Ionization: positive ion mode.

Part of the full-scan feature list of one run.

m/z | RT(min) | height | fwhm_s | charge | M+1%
707.455 | 1.52 | 1.4e5 | 9 | - | -
702.879 | 1.52 | 1.3e5 | 9 | - | -
726.907 | 1.52 | 1.2e5 | 9 | - | -
772.583 | 1.55 | 9.7e5 | 5 | - | -
753.587 | 1.57 | 2.5e6 | 9 | - | -
771.646 | 1.57 | 1.8e6 | 9 | - | -
793.348 | 1.57 | 1.2e6 | 9 | - | -
778.534 | 1.57 | 7.7e5 | 9 | - | -
757.554 | 1.58 | 2.0e6 | 9 | - | -
797.660 | 1.58 | 1.3e6 | 9 | - | -
791.343 | 1.59 | 1.9e7 | 9 | - | -
796.735 | 1.59 | 1.8e6 | 9 | - | -
786.414 | 1.59 | 1.4e6 | 9 | - | -
796.421 | 1.59 | 1.1e6 | 4 | - | -
754.536 | 1.59 | 8.9e5 | 9 | - | -
792.704 | 1.59 | 8.3e5 | 8 | - | -
773.522 | 1.59 | 6.2e5 | 6 | - | -
784.582 | 1.60 | 1.1e7 | 9 | 1 | 46
765.576 | 1.60 | 9.2e6 | 9 | - | -
774.239 | 1.60 | 3.1e6 | 8 | - | -
782.283 | 1.60 | 2.0e6 | 9 | - | -
758.382 | 1.60 | 2.0e6 | 9 | - | -
783.515 | 1.60 | 1.4e6 | 7 | - | -
772.651 | 1.60 | 1.0e6 | 5 | - | -
788.610 | 1.61 | 5.4e6 | 9 | - | -
763.604 | 1.61 | 3.9e6 | 9 | - | -
784.241 | 1.61 | 2.7e6 | 9 | 1 | 40
773.661 | 1.61 | 1.9e6 | 9 | 1 | 54
761.305 | 1.61 | 1.5e6 | 9 | - | -
794.282 | 1.61 | 1.4e6 | 9 | - | -
781.457 | 1.61 | 1.2e6 | 9 | - | -
766.690 | 1.61 | 1.2e6 | 9 | 1 | 55
796.522 | 1.61 | 1.1e6 | 9 | - | -
780.705 | 1.61 | 1.0e6 | 9 | - | -
758.466 | 1.61 | 8.4e5 | 6 | - | -
792.346 | 1.63 | 6.6e6 | 9 | - | -
755.314 | 1.63 | 8.6e5 | 5 | - | -
759.572 | 1.64 | 6.6e6 | 9 | - | -
774.221 | 1.64 | 4.2e6 | 9 | - | -
770.272 | 1.64 | 3.1e6 | 9 | - | -
771.516 | 1.64 | 2.2e6 | 9 | - | -
796.200 | 1.64 | 2.1e6 | 9 | - | -
753.427 | 1.64 | 1.5e6 | 9 | 1 | 59
768.705 | 1.64 | 1.3e6 | 9 | - | -
764.316 | 1.64 | 1.3e6 | 9 | - | -
783.641 | 1.64 | 8.0e5 | 6 | - | -
797.739 | 1.64 | 7.1e5 | 7 | - | -
756.550 | 1.65 | 4.4e6 | 9 | - | -
766.577 | 1.65 | 3.9e6 | 9 | - | -
793.497 | 1.66 | 3.0e6 | 9 | - | -
761.587 | 1.66 | 2.2e6 | 9 | - | -
794.566 | 1.66 | 9.0e5 | 6 | - | -
780.550 | 1.67 | 1.4e7 | 9 | 1 | 48
783.570 | 1.67 | 2.3e6 | 9 | - | -
799.307 | 1.67 | 1.7e6 | 9 | - | -
758.220 | 1.67 | 1.1e6 | 9 | - | -
756.324 | 1.67 | 1.1e6 | 8 | - | -
795.646 | 1.67 | 1.1e6 | 9 | - | -
796.421 | 1.67 | 8.5e5 | 3 | - | -
797.301 | 1.69 | 9.0e7 | 9 | - | -
769.270 | 1.69 | 1.6e7 | 9 | - | -
785.661 | 1.69 | 1.9e6 | 9 | - | -
799.678 | 1.69 | 1.9e6 | 9 | - | -
772.520 | 1.69 | 1.9e6 | 9 | - | -
775.414 | 1.69 | 1.7e6 | 5 | - | -
795.726 | 1.69 | 1.2e6 | 9 | - | -
782.719 | 1.69 | 1.2e6 | 9 | - | -
810.319 | 1.72 | 6.2e5 | 9 | - | -
812.393 | 1.72 | 3.7e5 | 9 | - | -
826.225 | 1.72 | 2.4e5 | 9 | - | -
846.707 | 1.72 | 2.2e5 | 9 | - | -
825.632 | 1.72 | 1.3e5 | 6 | - | -
801.691 | 1.73 | 4.1e6 | 9 | 1 | 50
810.751 | 1.73 | 1.7e6 | 9 | - | -
830.566 | 1.73 | 5.0e5 | 9 | - | -
842.671 | 1.73 | 3.9e5 | 9 | - | -
830.672 | 1.73 | 3.2e5 | 9 | - | -
827.307 | 1.73 | 2.5e5 | 9 | - | -
830.422 | 1.73 | 2.1e5 | 9 | - | -
828.365 | 1.73 | 1.7e5 | 9 | - | -
839.866 | 1.73 | 1.5e5 | 9 | - | -
846.618 | 1.73 | 1.4e5 | 4 | - | -
814.445 | 1.74 | 1.1e6 | 9 | - | -
807.725 | 1.74 | 8.4e5 | 9 | - | -
804.463 | 1.74 | 3.6e5 | 9 | - | -
838.628 | 1.74 | 2.1e5 | 9 | - | -
847.451 | 1.74 | 1.8e5 | 9 | - | -
817.928 | 1.74 | 1.6e5 | 6 | - | -
813.813 | 1.74 | 1.6e5 | 9 | - | -
810.275 | 1.76 | 8.4e5 | 9 | - | -
843.543 | 1.76 | 7.2e5 | 9 | - | -
831.681 | 1.76 | 4.7e5 | 9 | - | -
845.696 | 1.76 | 4.4e5 | 9 | - | -
828.451 | 1.76 | 3.7e5 | 9 | - | -
812.548 | 1.76 | 2.3e5 | 9 | - | -
813.545 | 1.76 | 2.1e5 | 9 | - | -
823.998 | 1.76 | 2.1e5 | 9 | - | -
836.938 | 1.76 | 1.6e5 | 9 | 2 | 90
802.348 | 1.77 | 2.3e6 | 9 | - | -
804.550 | 1.77 | 1.8e6 | 9 | - | -
